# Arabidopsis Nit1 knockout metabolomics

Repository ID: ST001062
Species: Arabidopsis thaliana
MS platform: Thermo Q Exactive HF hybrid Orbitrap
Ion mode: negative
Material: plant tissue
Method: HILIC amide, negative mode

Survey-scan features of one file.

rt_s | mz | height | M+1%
279 | 325.1141 | 1.6e6 | 13
279 | 200.0017 | 3.6e5 | -
279 | 338.0885 | 3.6e5 | -
279 | 91.0024 | 1.9e6 | -
280 | 133.0131 | 4.0e5 | -
280 | 321.0638 | 2.9e5 | -
280 | 359.1352 | 2.7e5 | -
281 | 122.9746 | 2.3e6 | -
281 | 132.8667 | 1.8e6 | -
281 | 115.0025 | 1.7e6 | -
281 | 391.0327 | 1.1e6 | -
281 | 117.0182 | 1.1e6 | -
281 | 400.9449 | 6.4e5 | -
281 | 256.0462 | 5.9e5 | -
281 | 88.9868 | 4.5e5 | -
281 | 154.0136 | 4.1e5 | -
281 | 67.0176 | 4.1e5 | -
281 | 418.1358 | 4.0e5 | -
281 | 290.9448 | 3.8e5 | -
281 | 259.0460 | 3.1e5 | -
281 | 115.9195 | 3.1e5 | -
281 | 256.9705 | 3.0e5 | -
281 | 161.0082 | 2.8e5 | -
281 | 189.0033 | 2.6e5 | -
281 | 315.0032 | 2.5e5 | -
281 | 83.0125 | 3.6e6 | 7
281 | 385.1506 | 2.8e6 | 23
281 | 147.0289 | 2.6e6 | 8
281 | 101.0232 | 2.3e6 | 5
281 | 275.0412 | 1.2e6 | -
281 | 116.9274 | 5.2e5 | -
281 | 163.0061 | 5.2e5 | -
281 | 373.0223 | 4.4e5 | -
281 | 170.9927 | 4.1e5 | -
281 | 390.0365 | 3.9e5 | -
281 | 359.0988 | 3.3e5 | -
281 | 284.0413 | 2.6e5 | -
281 | 228.9298 | 2.6e5 | -
281 | 124.9869 | 1.4e6 | -
281 | 134.8639 | 1.3e6 | -
281 | 287.0045 | 1.1e6 | 8
281 | 72.9918 | 1.0e6 | -
281 | 63.5035 | 8.4e5 | -
281 | 136.8620 | 6.1e5 | -
281 | 86.7561 | 6.0e5 | -
281 | 182.9693 | 5.0e5 | -
281 | 63.5045 | 4.9e5 | -
281 | 68.9968 | 4.8e5 | -
281 | 174.0156 | 4.7e5 | -
281 | 245.0068 | 4.7e5 | -
281 | 240.9965 | 3.8e5 | -
281 | 357.1194 | 3.8e5 | -
281 | 86.7578 | 3.3e5 | -
281 | 229.0580 | 2.8e5 | -
282 | 87.0074 | 1.5e6 | -
282 | 73.0282 | 1.4e6 | -
282 | 127.0025 | 8.0e5 | -
282 | 163.0239 | 5.2e5 | -
282 | 130.9975 | 4.3e5 | -
282 | 155.0340 | 3.5e5 | -
282 | 194.0452 | 3.5e5 | -
282 | 185.0084 | 3.1e5 | -
282 | 60.9918 | 3.0e5 | -
282 | 545.1304 | 2.7e5 | -
282 | 353.0365 | 2.6e5 | -
282 | 166.9953 | 4.5e5 | -
283 | 322.0780 | 5.2e5 | -
283 | 101.0117 | 2.7e5 | -
283 | 100.0028 | 1.1e6 | -
283 | 130.0498 | 1.1e6 | -
283 | 330.0832 | 9.1e5 | -
283 | 414.1044 | 5.9e5 | 25
283 | 259.1189 | 2.5e5 | -
283 | 237.0400 | 1.3e6 | -
283 | 122.0236 | 4.3e5 | -
283 | 272.0263 | 3.7e5 | -
283 | 367.0628 | 3.2e5 | -
283 | 254.0856 | 2.8e5 | -
283 | 61.9956 | 2.8e5 | -
284 | 115.0693 | 1.7e6 | -
284 | 281.0878 | 8.0e5 | 9
284 | 521.2031 | 6.5e5 | 36
284 | 284.0776 | 3.2e5 | -
284 | 91.0024 | 1.9e6 | -
285 | 430.1212 | 5.8e5 | -
285 | 305.0878 | 3.6e5 | -
285 | 158.0449 | 3.2e5 | -
285 | 396.0936 | 3.1e5 | -
285 | 304.0675 | 1.6e6 | 17
285 | 222.0768 | 1.6e6 | 12
285 | 371.0655 | 4.1e5 | -
285 | 347.0985 | 3.8e5 | -
285 | 277.0203 | 3.2e5 | -
285 | 369.1192 | 2.6e5 | -
286 | 345.1191 | 5.0e5 | -
286 | 458.1526 | 3.4e5 | -
286 | 276.0362 | 2.6e5 | -
287 | 164.0014 | 4.0e5 | -
287 | 71.0125 | 3.1e6 | -
287 | 147.0652 | 2.5e6 | -
287 | 144.0009 | 2.0e6 | -
287 | 243.0621 | 1.9e6 | 9
287 | 339.0934 | 1.4e6 | 14
287 | 101.0232 | 1.4e6 | -
287 | 179.0376 | 1.2e6 | 7
287 | 133.0495 | 7.8e5 | -
287 | 289.0679 | 7.3e5 | 6
287 | 197.0561 | 5.6e5 | -
287 | 173.0001 | 4.3e5 | -
287 | 565.1931 | 4.0e5 | 30
287 | 325.0778 | 4.0e5 | 12
287 | 393.1769 | 3.0e5 | -
287 | 353.0549 | 2.9e5 | -
287 | 165.0760 | 2.6e5 | -
288 | 312.0952 | 1.1e6 | 12
289 | 91.0025 | 1.8e6 | -
290 | 85.0282 | 2.6e6 | -
290 | 71.0125 | 2.4e6 | -
290 | 625.2150 | 1.3e6 | 26
290 | 133.0495 | 8.6e5 | -
290 | 179.0553 | 7.5e5 | -
290 | 642.2052 | 3.6e5 | 22
290 | 327.1297 | 3.4e5 | -
290 | 119.0271 | 3.2e5 | -
290 | 131.0338 | 2.9e5 | -
290 | 91.0024 | 2.0e6 | -
290 | 331.1036 | 3.6e5 | 11
291 | 149.0445 | 3.5e5 | -
291 | 147.0653 | 2.7e6 | 8
291 | 83.0126 | 1.0e6 | -
291 | 321.0828 | 7.6e5 | -
291 | 379.1248 | 6.1e5 | -
291 | 154.9976 | 4.1e5 | -
291 | 170.9927 | 3.3e5 | -
292 | 444.1371 | 1.5e6 | 20
292 | 385.1507 | 2.0e6 | 18
292 | 263.0410 | 5.9e5 | 13
292 | 433.2081 | 5.0e5 | 25
292 | 105.0181 | 2.8e5 | -
293 | 311.1350 | 2.0e6 | 16
293 | 335.1351 | 2.7e5 | -
294 | 211.0931 | 4.1e5 | -
294 | 184.0739 | 2.9e5 | -
294 | 228.0834 | 2.8e5 | -
295 | 71.0125 | 2.4e6 | -
295 | 161.0810 | 2.9e5 | -
295 | 85.0282 | 1.8e6 | -
295 | 144.0009 | 1.1e6 | -
295 | 101.0232 | 7.4e5 | -
296 | 147.0653 | 2.0e6 | -
296 | 122.0317 | 3.9e5 | -
296 | 172.9688 | 3.2e5 | -
296 | 91.0025 | 1.8e6 | -
296 | 339.0935 | 9.3e5 | 15
296 | 208.9854 | 8.6e5 | 5
296 | 352.1040 | 4.9e5 | 32
297 | 239.0771 | 3.8e6 | 9
297 | 103.0025 | 3.2e6 | 4
297 | 469.0814 | 5.3e5 | 20
297 | 139.0503 | 2.8e5 | -
297 | 325.0779 | 2.5e5 | -
297 | 89.0231 | 2.1e6 | 5
297 | 295.0308 | 1.3e6 | 10
297 | 100.0028 | 6.3e5 | -
297 | 292.0312 | 5.0e5 | 6
298 | 429.0676 | 8.2e5 | 27
298 | 189.0034 | 2.6e6 | 6
298 | 117.0182 | 2.3e6 | 6
298 | 324.9453 | 6.1e5 | -
298 | 640.1531 | 4.1e5 | -
298 | 381.0314 | 3.7e5 | -
299 | 577.1571 | 3.1e6 | 28
299 | 161.0083 | 9.1e5 | 4
299 | 341.9960 | 8.1e5 | 13
299 | 165.0760 | 6.8e5 | -
299 | 162.9674 | 4.4e5 | -
299 | 372.0067 | 4.2e5 | -
299 | 454.0489 | 3.5e5 | 12
299 | 88.4987 | 3.0e5 | -
299 | 449.2034 | 2.7e5 | 31
299 | 623.1629 | 2.5e5 | 38
299 | 430.1213 | 9.6e5 | 15
299 | 581.1883 | 3.3e5 | -
299 | 117.9779 | 3.2e5 | -
299 | 395.1925 | 2.8e5 | 15
299 | 291.0724 | 2.4e6 | 10
299 | 121.0284 | 1.4e6 | -
299 | 173.0447 | 1.1e6 | 9
299 | 144.0009 | 9.4e5 | -
299 | 101.0232 | 7.1e5 | -
299 | 417.1089 | 3.9e5 | -
299 | 213.0401 | 3.8e5 | -
300 | 321.0828 | 4.6e5 | -
301 | 103.0024 | 2.1e6 | -
301 | 371.0656 | 4.2e5 | -
301 | 337.1042 | 4.2e5 | -
301 | 383.1098 | 3.7e5 | -
301 | 309.1195 | 3.5e5 | 10
301 | 611.1990 | 2.6e5 | -
301 | 642.2049 | 2.6e5 | -
301 | 625.2151 | 1.2e6 | 32
301 | 224.0231 | 6.1e5 | -
301 | 119.0271 | 5.6e5 | -
301 | 324.9453 | 2.9e5 | -
301 | 480.1006 | 2.8e5 | -
301 | 119.0298 | 2.7e5 | -
302 | 197.8074 | 6.2e5 | -
302 | 189.8574 | 4.8e5 | -
302 | 195.8103 | 4.4e5 | -
302 | 96.9589 | 3.1e5 | -
302 | 121.0283 | 1.9e6 | -
302 | 100.9324 | 4.1e5 | -
303 | 87.0075 | 5.4e5 | -
304 | 112.9868 | 2.6e6 | -
304 | 551.1777 | 2.4e6 | 27
304 | 132.8667 | 7.2e5 | -
304 | 101.0232 | 6.8e5 | -
304 | 75.0074 | 4.7e5 | -
304 | 355.1038 | 4.6e5 | 17
304 | 205.9938 | 4.0e5 | -
304 | 175.0604 | 3.9e5 | -
304 | 184.0608 | 3.8e5 | -
304 | 614.1736 | 3.6e5 | 39
304 | 367.0632 | 3.3e5 | -
304 | 457.2084 | 3.2e5 | 19
304 | 133.0132 | 3.1e5 | -
304 | 411.2028 | 2.8e5 | 26
304 | 103.0025 | 2.4e6 | 5
304 | 242.0153 | 7.3e5 | 4
304 | 100.0028 | 6.3e5 | -
305 | 103.0024 | 2.8e6 | -
305 | 224.0045 | 6.2e5 | -
305 | 146.9649 | 2.7e5 | -
306 | 277.0203 | 1.4e6 | 9
306 | 75.0075 | 1.3e6 | -
306 | 416.1597 | 3.7e5 | 18
306 | 399.1696 | 3.3e6 | 18
306 | 121.0283 | 1.0e6 | -
306 | 114.0549 | 4.7e5 | -
306 | 214.9961 | 3.7e5 | -
306 | 422.1306 | 3.4e5 | 27
306 | 339.0724 | 3.1e5 | 19
306 | 514.1660 | 3.0e5 | 29
307 | 577.1571 | 3.8e6 | 31
307 | 156.0656 | 1.9e6 | 8
307 | 132.8668 | 1.5e6 | -
307 | 71.0125 | 1.5e6 | -
307 | 318.1195 | 1.4e6 | 13
307 | 640.1531 | 1.4e6 | 26
307 | 381.1154 | 1.1e6 | 15
307 | 134.8639 | 9.7e5 | -
307 | 89.0231 | 7.8e5 | -
307 | 379.1248 | 6.3e5 | 17
307 | 354.0963 | 5.4e5 | -
307 | 136.8621 | 4.1e5 | -
307 | 623.1629 | 3.2e5 | 38
307 | 613.1340 | 2.8e5 | 36
307 | 353.1092 | 2.5e5 | 12
307 | 406.1358 | 6.4e5 | 21
307 | 433.2081 | 4.5e5 | 22
308 | 261.0253 | 1.7e6 | 11
308 | 122.9746 | 4.5e5 | -
308 | 96.9588 | 3.8e5 | -
309 | 297.1192 | 3.6e6 | 11
309 | 112.9868 | 2.2e6 | -
309 | 71.0125 | 1.3e6 | -
309 | 281.0701 | 4.9e5 | 14
309 | 165.0760 | 3.5e5 | -
309 | 319.0308 | 6.5e5 | 12
309 | 414.1043 | 4.0e5 | -
310 | 241.8988 | 7.2e5 | -
310 | 542.0505 | 6.9e5 | -
310 | 115.5232 | 4.0e5 | -
310 | 247.1009 | 2.5e5 | -
310 | 141.8670 | 2.9e5 | -
311 | 197.8074 | 2.0e6 | -
311 | 100.9324 | 7.3e5 | -
311 | 239.0771 | 5.2e5 | -
311 | 421.1653 | 6.5e5 | -
311 | 237.0081 | 3.2e5 | -
312 | 477.2641 | 3.1e5 | -
313 | 87.0075 | 2.3e6 | -
313 | 487.1248 | 1.7e6 | 27
313 | 301.0202 | 9.3e5 | -
313 | 322.0933 | 8.6e5 | 20
313 | 457.2083 | 6.6e5 | 28
313 | 311.1349 | 4.8e5 | 18
313 | 101.0232 | 4.8e5 | -
313 | 440.9813 | 3.7e5 | -
313 | 209.0662 | 3.7e5 | -
314 | 421.0417 | 4.3e5 | -
314 | 441.0101 | 3.2e5 | -
315 | 438.9830 | 3.9e5 | -
315 | 85.2709 | 3.3e5 | -
315 | 256.0196 | 6.8e5 | 7
315 | 134.8935 | 2.9e5 | -
316 | 115.0025 | 3.5e5 | -
316 | 395.1924 | 1.2e6 | 18
316 | 89.0231 | 4.5e5 | -
316 | 314.1095 | 2.8e5 | -
317 | 119.2659 | 3.2e6 | -
317 | 119.2686 | 1.6e6 | -
317 | 315.0117 | 1.4e6 | 13
317 | 241.0022 | 1.2e6 | -
317 | 100.9324 | 9.6e5 | -
317 | 320.9593 | 8.9e5 | -
317 | 95.9509 | 8.7e5 | -
317 | 194.9269 | 7.5e5 | -
317 | 446.0461 | 6.8e5 | 38
317 | 119.5166 | 6.2e5 | -
317 | 379.9426 | 5.7e5 | -
317 | 474.0801 | 5.5e5 | 15
317 | 98.9547 | 4.8e5 | -
317 | 575.0332 | 4.6e5 | -
317 | 474.2142 | 3.4e5 | -
317 | 119.5194 | 3.1e5 | -
317 | 119.7649 | 3.0e5 | -
317 | 259.0131 | 2.7e5 | -
317 | 490.0582 | 2.7e5 | -
317 | 169.0399 | 6.1e5 | -
317 | 185.0172 | 4.8e5 | -
317 | 223.0280 | 4.0e5 | -
317 | 479.9417 | 3.4e5 | -
317 | 164.8352 | 3.2e5 | -
317 | 464.5912 | 2.7e5 | -
317 | 236.0046 | 4.2e6 | -
317 | 315.8846 | 1.2e6 | -
317 | 162.8382 | 1.1e6 | -
317 | 160.8411 | 1.0e6 | -
317 | 317.8816 | 6.8e5 | -
317 | 63.5035 | 3.4e5 | -
318 | 187.8603 | 2.2e6 | -
318 | 189.8574 | 1.3e6 | -
318 | 199.8044 | 8.4e5 | -
318 | 353.8585 | 7.5e5 | -
318 | 351.8615 | 7.3e5 | -
318 | 302.0883 | 5.5e5 | 12
318 | 475.1461 | 4.0e5 | -
318 | 556.2674 | 2.7e5 | -
318 | 191.8544 | 2.7e5 | -
318 | 482.0469 | 2.5e5 | -
318 | 214.8796 | 1.7e6 | -
318 | 241.8988 | 6.4e5 | -
318 | 216.8766 | 4.9e5 | -
319 | 99.0075 | 3.4e6 | -
319 | 111.0076 | 1.8e6 | -
319 | 195.8103 | 1.3e6 | -
319 | 85.0282 | 7.6e5 | -
319 | 87.0075 | 7.4e5 | -
319 | 377.1821 | 2.8e5 | -
321 | 554.3469 | 1.6e6 | 27
321 | 327.1088 | 1.2e6 | 15
321 | 103.0025 | 5.0e5 | -
321 | 447.1876 | 4.7e5 | 25
322 | 347.0258 | 8.8e5 | -
322 | 132.8667 | 7.2e5 | -
322 | 87.0075 | 6.6e5 | -
322 | 365.0362 | 3.3e5 | -
322 | 311.1350 | 3.3e5 | 13
322 | 481.1213 | 3.0e5 | 26
322 | 85.0282 | 7.0e5 | 6
322 | 292.0829 | 4.5e5 | 19
322 | 475.1719 | 3.1e5 | 20
323 | 112.9869 | 1.2e6 | -
323 | 146.9650 | 2.9e5 | -
324 | 133.0131 | 1.2e6 | -
324 | 325.1142 | 1.1e6 | 16
324 | 400.0744 | 4.0e5 | 11
324 | 194.0487 | 6.8e5 | 7
324 | 115.0024 | 4.4e5 | -
325 | 492.1042 | 1.7e6 | 20
325 | 89.0231 | 5.7e5 | -
325 | 363.0741 | 2.7e5 | -
326 | 119.0338 | 3.3e5 | -
326 | 441.1438 | 3.7e5 | -
327 | 341.0770 | 3.5e6 | 14
327 | 149.0233 | 1.1e6 | 7
327 | 179.0706 | 1.0e6 | -
327 | 248.0799 | 7.3e5 | -
327 | 339.0531 | 7.3e5 | -
327 | 164.0468 | 6.5e5 | -
327 | 531.0996 | 6.4e5 | 18
327 | 436.0743 | 5.1e5 | 19
327 | 497.1678 | 4.6e5 | 23
327 | 339.0408 | 3.3e5 | -
327 | 189.0333 | 3.0e5 | -
327 | 338.9512 | 3.0e5 | -
327 | 357.1197 | 2.5e5 | -
327 | 339.1034 | 2.7e5 | -
327 | 437.0398 | 4.1e5 | 23
327 | 120.0159 | 2.9e5 | -
328 | 134.0165 | 4.2e5 | -
329 | 297.1192 | 4.3e6 | 11
329 | 84.7677 | 1.3e6 | -
329 | 115.0024 | 1.2e6 | -
329 | 385.1541 | 7.7e5 | 19
329 | 307.0843 | 7.3e5 | 11
329 | 84.7694 | 6.5e5 | -
329 | 438.9978 | 5.8e5 | -
329 | 533.1665 | 3.1e5 | -
